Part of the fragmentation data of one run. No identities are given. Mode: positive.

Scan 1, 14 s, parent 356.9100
m/z	Intensität
90.9767	999
220.9348	699
221.9377	20
288.9215	221

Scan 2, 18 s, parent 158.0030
m/z	Intensität
55.9349	61
73.0287	36
78.9972	63
79.0214	65
84.9599	110
87.0442	39
90.9477	21
97.0077	351
97.0648	56
106.9920	410
111.9682	38
116.9667	38
125.0026	999
125.9613	22
128.9507	102
130.9821	76
135.9459	36
144.9976	66
146.9616	66
153.9558	24
158.0035	23

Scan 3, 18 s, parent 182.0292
m/z	Intensität
72.9374	47
80.9451	21
90.9477	23
95.0493	30
105.0337	24
113.9638	400
116.9663	116
123.0442	37
130.9820	159
131.9743	157
141.9587	81
144.9976	121
156.9977	72
158.0170	63
159.0133	999
159.9694	88
160.0137	106

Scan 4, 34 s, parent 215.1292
m/z	Intensität
84.9597	14
157.0263	25
176.9386	13
198.0916	9
215.1294	999

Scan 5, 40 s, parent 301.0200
m/z	Intensität
185.0826	113
186.0902	267
187.0937	39
204.0322	85
214.0863	51
221.0592	999
222.0622	120
242.0812	36

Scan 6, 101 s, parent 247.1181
m/z	Intensität
83.0492	47
84.9599	57
87.0443	76
124.0872	635
186.1132	55
232.0957	324
247.1192	999

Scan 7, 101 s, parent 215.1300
m/z	Intensität
70.0656	43
71.0494	62
84.9600	87
86.0601	24
95.0854	21
101.0598	61
116.0706	44
156.1021	999
157.0260	147
158.9277	25
176.9385	27
181.0858	53
184.0972	138

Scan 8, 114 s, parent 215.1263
m/z	Intensität
84.9597	94
95.0855	43
123.0796	25
157.0261	254
158.9277	28
176.9387	82
194.9492	26
204.9328	22
215.1259	999

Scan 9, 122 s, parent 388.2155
m/z	Intensität
53.9435	78
92.9499	86
101.9329	84
177.1149	999
225.0434	121
235.1208	110
237.7561	109
311.1838	103
313.0593	127
342.7779	112
348.0856	133
359.2978	101

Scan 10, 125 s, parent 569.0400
m/z	Intensität
92.0493	68
108.0445	185
156.0114	999
157.0156	38
285.0203	571
286.0224	90

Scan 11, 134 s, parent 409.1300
m/z	Intensität
62.0569	34
67.0288	33
80.9480	153
90.9763	52
127.0754	43
179.1717	43
181.2152	34
205.8216	39
227.8666	37
314.1012	56
392.1714	169
409.1328	999

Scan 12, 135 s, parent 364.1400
m/z	Intensität
57.9097	52
65.9057	51
69.8967	50
90.9769	77
146.1564	58
158.0031	70
158.9645	94
189.1143	110
216.1027	999
217.1083	262
257.9398	65
364.1412	125

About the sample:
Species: Homo sapiens
MS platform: Q Exactive
Sample: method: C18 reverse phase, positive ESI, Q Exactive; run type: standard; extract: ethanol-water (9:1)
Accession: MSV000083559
